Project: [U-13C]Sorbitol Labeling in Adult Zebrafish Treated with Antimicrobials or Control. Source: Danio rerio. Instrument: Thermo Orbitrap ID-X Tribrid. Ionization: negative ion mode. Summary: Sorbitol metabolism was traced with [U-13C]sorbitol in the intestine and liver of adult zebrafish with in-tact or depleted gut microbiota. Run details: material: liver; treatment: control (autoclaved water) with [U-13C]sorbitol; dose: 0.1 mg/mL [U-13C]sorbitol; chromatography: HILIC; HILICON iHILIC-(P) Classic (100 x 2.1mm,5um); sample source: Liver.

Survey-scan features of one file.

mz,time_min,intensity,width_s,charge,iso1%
156.991,11.67,2.3e4,8,-,-
156.946,11.67,1.3e4,29,-,-
75.009,11.67,9.3e3,28,-,-
145.050,11.67,4.1e3,33,-,-
73.030,11.68,3.2e4,50,-,-
141.019,11.68,2.1e4,25,-,-
118.993,11.68,1.4e4,47,-,-
127.001,11.68,3.4e3,33,-,-
103.956,11.68,3.1e3,27,-,-
134.866,11.69,5.4e3,13,-,-
121.031,11.70,4.8e3,16,-,-
256.236,11.70,3.6e3,42,-,-
445.053,11.72,2.0e4,8,-,-
606.074,11.73,5.7e4,8,-,-
68.996,11.73,4.4e4,34,-,-
130.087,11.73,2.2e4,32,-,-
608.080,11.73,3.3e3,7,1,36
157.087,11.73,3.3e3,39,-,-
109.040,11.73,3.2e3,31,-,-
141.023,11.74,4.1e3,13,1,17
102.056,11.74,3.5e3,11,-,-
145.014,11.75,5.5e4,3,-,-
302.533,11.75,1.4e4,8,2,24
628.056,11.75,5.5e3,8,1,19
111.020,11.75,5.2e3,46,-,-
121.039,11.75,3.8e3,25,-,-
147.946,11.76,1.5e4,36,-,-
607.078,11.76,1.0e4,9,-,-
143.107,11.77,3.7e3,104,-,-
283.264,11.78,8.2e3,53,-,-
151.043,11.78,3.3e3,22,-,-
88.040,11.79,6.8e3,55,-,-
94.981,11.80,4.6e4,9,-,-
145.014,11.81,1.0e5,7,1,3
78.959,11.81,7.1e4,17,-,-
101.024,11.81,2.8e4,11,-,-
68.996,11.82,4.3e4,2,-,-
85.029,11.82,3.3e3,14,-,-
156.001,11.83,3.6e3,33,-,-
111.020,11.84,3.3e3,15,-,-
89.025,11.85,1.1e5,4,-,-
121.031,11.86,5.2e3,15,-,-
281.004,11.86,4.5e3,7,-,-
68.996,11.87,3.8e4,8,-,-
120.038,11.88,2.2e4,19,-,-
156.991,11.88,2.1e4,16,-,-
341.025,11.88,8.7e3,10,1,13
426.040,11.88,3.8e3,9,-,-
115.040,11.88,3.8e3,5,-,-
174.960,11.88,3.1e3,21,-,-
124.041,11.89,3.4e3,8,-,-
265.042,11.89,3.2e3,8,-,-
141.013,11.90,8.7e3,5,-,-
259.015,11.90,4.0e3,10,-,-
119.032,11.90,3.7e3,7,-,-
157.123,11.92,1.4e4,121,-,-
217.003,11.93,3.5e4,48,1,6
448.004,11.93,1.4e4,8,1,10
171.102,11.93,3.0e3,48,-,-
508.025,11.94,3.2e3,10,-,-
125.900,11.95,4.4e4,16,1,1
115.040,11.95,6.6e3,48,-,-
130.087,11.96,2.3e4,20,-,-
99.020,11.96,3.5e3,8,-,-
196.940,11.97,3.4e3,2,-,-
83.025,11.98,1.6e4,5,-,-
156.946,11.99,1.5e4,15,-,-
76.970,12.01,3.7e3,10,-,-
146.966,12.02,9.5e4,7,-,-
103.040,12.02,3.1e4,48,-,-
204.970,12.02,4.7e3,10,-,-
119.038,12.03,5.6e3,8,-,-
99.006,12.04,3.3e4,44,1,2
141.020,12.04,2.6e4,16,-,-
119.037,12.05,1.2e4,17,-,-
174.961,12.05,3.0e3,8,-,-
89.025,12.06,1.1e5,2,-,-
121.029,12.06,5.7e3,54,-,-
259.015,12.06,3.6e3,8,-,-
115.004,12.07,9.7e4,2,-,-
259.031,12.07,3.6e3,8,-,-
88.041,12.07,3.1e3,4,-,-
78.959,12.10,3.6e4,17,-,-
71.014,12.10,6.2e3,2,-,-
127.898,12.11,3.9e3,3,-,-
141.014,12.12,1.1e4,4,-,-
99.007,12.13,1.4e4,2,-,-
71.014,12.13,8.1e3,3,-,-
75.009,12.13,5.5e3,3,-,-
217.992,12.13,3.6e3,10,-,-
371.036,12.15,4.3e3,7,-,-
96.970,12.16,8.7e4,2,-,-
156.947,12.16,4.5e3,5,-,-
116.935,12.18,4.0e3,5,-,-
116.007,12.18,3.2e3,8,-,-
133.017,12.19,3.3e4,10,-,-
120.038,12.20,1.2e4,6,-,-
133.020,12.20,5.3e3,5,-,-
319.043,12.22,3.1e3,8,-,-
78.959,12.23,2.6e4,4,-,-
